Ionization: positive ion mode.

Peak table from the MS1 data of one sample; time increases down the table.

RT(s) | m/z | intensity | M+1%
469 | 158.010 | 1.0e1 | -
470 | 184.996 | 9.1e0 | -
470 | 201.013 | 2.7e1 | -
471 | 186.957 | 2.5e1 | -
471 | 684.273 | 1.8e1 | -
471 | 524.279 | 1.1e1 | -
471 | 602.366 | 5.3e1 | -
471 | 505.290 | 3.6e1 | -
471 | 130.973 | 2.8e1 | -
471 | 682.283 | 2.8e1 | -
472 | 679.282 | 2.2e1 | -
472 | 608.333 | 1.5e1 | -
472 | 680.284 | 3.0e1 | -
473 | 128.956 | 4.2e1 | -
473 | 641.266 | 2.4e1 | -
473 | 506.296 | 1.4e1 | -
473 | 185.997 | 1.4e1 | -
473 | 283.251 | 4.0e1 | -
473 | 100.512 | 1.9e1 | -
473 | 231.042 | 1.0e1 | -
474 | 548.306 | 1.3e1 | -
474 | 583.328 | 1.3e1 | -
474 | 158.005 | 1.2e1 | -
475 | 299.244 | 3.0e1 | -
475 | 636.235 | 2.8e1 | -
475 | 569.332 | 1.9e1 | -
475 | 485.293 | 2.0e1 | -
477 | 111.523 | 1.3e1 | -
477 | 312.121 | 1.0e1 | -
478 | 257.233 | 4.6e1 | -
478 | 115.968 | 1.6e1 | -
478 | 143.967 | 1.0e1 | -
479 | 111.518 | 9.1e0 | -
479 | 620.238 | 1.1e1 | -
480 | 680.275 | 2.4e1 | -
480 | 172.002 | 1.0e1 | -
480 | 112.019 | 3.9e1 | -
481 | 111.984 | 1.6e1 | -
481 | 485.279 | 9.1e0 | -
481 | 257.237 | 2.9e1 | -
481 | 182.993 | 2.3e1 | -
482 | 566.314 | 9.1e0 | -
482 | 655.267 | 9.1e0 | -
483 | 301.258 | 5.5e1 | -
483 | 638.256 | 5.2e1 | -
483 | 130.971 | 4.1e1 | -
484 | 568.340 | 2.4e1 | -
485 | 302.272 | 1.2e1 | -
485 | 113.019 | 1.0e1 | -
485 | 258.897 | 1.0e1 | -
485 | 149.028 | 1.7e1 | -
485 | 158.010 | 1.3e1 | -
487 | 156.972 | 1.2e1 | -
487 | 169.982 | 1.3e1 | -
488 | 128.957 | 5.1e1 | -
488 | 201.012 | 3.0e1 | -
488 | 143.963 | 1.2e1 | -
489 | 110.022 | 2.6e1 | -
491 | 182.992 | 2.6e1 | -
492 | 111.521 | 1.8e1 | -
494 | 241.895 | 1.4e1 | -
496 | 186.962 | 3.4e1 | -
497 | 102.095 | 1.9e1 | -
497 | 142.970 | 1.4e1 | -
497 | 112.019 | 3.9e1 | -
497 | 139.993 | 1.6e1 | -
498 | 113.018 | 9.1e0 | -
499 | 143.964 | 1.3e1 | -
500 | 547.300 | 2.0e1 | -
502 | 111.525 | 1.1e1 | -
504 | 186.965 | 3.7e1 | -
504 | 115.968 | 1.7e1 | -
504 | 130.976 | 3.2e1 | -
504 | 111.988 | 2.3e1 | -
504 | 228.203 | 1.6e1 | -
504 | 547.315 | 1.1e1 | -
505 | 182.989 | 2.9e1 | -
507 | 139.963 | 1.2e1 | -
508 | 100.510 | 1.8e1 | -
508 | 155.007 | 2.8e1 | -
508 | 100.514 | 2.5e1 | -
508 | 184.990 | 1.6e1 | -
508 | 185.986 | 1.2e1 | -
509 | 115.971 | 2.0e1 | -
509 | 111.984 | 1.7e1 | -
510 | 110.021 | 2.5e1 | -
510 | 142.966 | 1.2e1 | -
511 | 112.020 | 4.2e1 | -
511 | 201.013 | 2.8e1 | -
512 | 387.196 | 1.9e1 | -
512 | 139.995 | 1.4e1 | -
513 | 182.988 | 2.8e1 | -
513 | 113.017 | 9.0e0 | -
514 | 102.098 | 1.9e1 | -
515 | 186.965 | 3.8e1 | -
515 | 100.515 | 1.8e1 | -
515 | 114.975 | 1.2e1 | -
515 | 185.990 | 1.3e1 | -
515 | 265.112 | 1.3e1 | -
515 | 113.064 | 9.1e0 | -
516 | 115.969 | 1.7e1 | -
517 | 102.092 | 1.5e1 | -
518 | 128.959 | 4.5e1 | -
518 | 100.509 | 1.6e1 | -
518 | 169.986 | 1.3e1 | -
518 | 143.963 | 1.3e1 | -
521 | 100.513 | 2.0e1 | -
522 | 201.015 | 2.8e1 | -
523 | 241.892 | 2.1e1 | -
523 | 114.976 | 9.1e0 | -
524 | 110.022 | 2.7e1 | -
524 | 111.523 | 1.6e1 | -
524 | 115.967 | 1.6e1 | -
525 | 112.516 | 9.1e0 | -
526 | 100.510 | 1.4e1 | -
527 | 113.021 | 1.0e1 | -
527 | 130.973 | 4.2e1 | -
528 | 172.001 | 1.1e1 | -
530 | 201.012 | 2.7e1 | -
530 | 110.021 | 2.3e1 | -
531 | 182.986 | 3.2e1 | -
531 | 143.967 | 1.7e1 | -
531 | 184.989 | 1.5e1 | -
531 | 158.008 | 9.1e0 | -
532 | 128.956 | 4.0e1 | -
532 | 110.024 | 2.6e1 | -
532 | 102.095 | 2.0e1 | -
532 | 141.000 | 8.7e0 | -
532 | 144.983 | 9.1e0 | -
533 | 130.969 | 2.7e1 | -
534 | 171.999 | 1.2e1 | -
534 | 111.985 | 1.8e1 | -
534 | 145.963 | 1.0e1 | -
534 | 159.967 | 9.1e0 | -
536 | 112.524 | 9.1e0 | -
537 | 186.967 | 3.1e1 | -
537 | 114.974 | 1.0e1 | -
538 | 111.524 | 1.2e1 | -
538 | 143.963 | 1.0e1 | -
539 | 486.109 | 4.3e1 | -
540 | 433.254 | 5.5e1 | -
540 | 795.343 | 4.3e1 | -
540 | 425.147 | 3.7e1 | -
540 | 115.966 | 2.1e1 | -
540 | 113.020 | 9.1e0 | -
540 | 467.241 | 5.4e1 | -
540 | 410.168 | 3.4e1 | -
540 | 792.401 | 1.2e1 | -
540 | 129.060 | 1.1e1 | -
541 | 405.224 | 4.7e1 | -
541 | 111.991 | 1.3e1 | -
541 | 117.967 | 9.1e0 | -
541 | 281.114 | 4.6e1 | -
541 | 796.331 | 2.1e1 | -
541 | 440.101 | 1.4e1 | -
542 | 369.186 | 3.2e1 | -
542 | 487.113 | 3.1e1 | -
542 | 486.104 | 4.9e1 | -
542 | 419.239 | 4.5e1 | -
542 | 410.177 | 2.8e1 | -
543 | 106.077 | 1.8e1 | -
543 | 265.119 | 1.5e1 | -
543 | 149.026 | 9.1e0 | -
544 | 369.179 | 3.6e1 | -
544 | 155.004 | 2.5e1 | -
544 | 488.122 | 1.1e1 | -
544 | 143.970 | 1.0e1 | -
544 | 258.898 | 9.1e0 | -
545 | 184.991 | 1.3e1 | -
545 | 491.120 | 1.1e1 | -
545 | 425.157 | 2.8e1 | -
546 | 221.064 | 8.9e0 | -
546 | 182.988 | 2.3e1 | -
547 | 389.193 | 3.6e1 | -
547 | 130.974 | 3.0e1 | -
547 | 201.010 | 3.0e1 | -
548 | 186.966 | 3.0e1 | -
549 | 467.239 | 3.0e1 | -
550 | 128.957 | 3.8e1 | -
550 | 433.256 | 4.2e1 | -
550 | 184.991 | 1.2e1 | -
550 | 159.972 | 1.0e1 | -
551 | 115.970 | 1.8e1 | -
551 | 155.005 | 3.3e1 | -
552 | 410.176 | 2.8e1 | -
552 | 201.009 | 2.4e1 | -
552 | 112.960 | 9.1e0 | -
553 | 169.986 | 1.3e1 | -
553 | 113.022 | 1.1e1 | -
555 | 267.130 | 4.1e1 | -
555 | 486.111 | 2.4e1 | -
555 | 475.258 | 1.5e1 | -
556 | 184.995 | 1.5e1 | -
556 | 186.968 | 2.2e1 | -
557 | 488.279 | 2.2e1 | -
560 | 130.970 | 3.0e1 | -
561 | 111.983 | 1.5e1 | -
561 | 241.900 | 1.3e1 | -
561 | 185.995 | 1.0e1 | -
563 | 186.965 | 2.6e1 | -
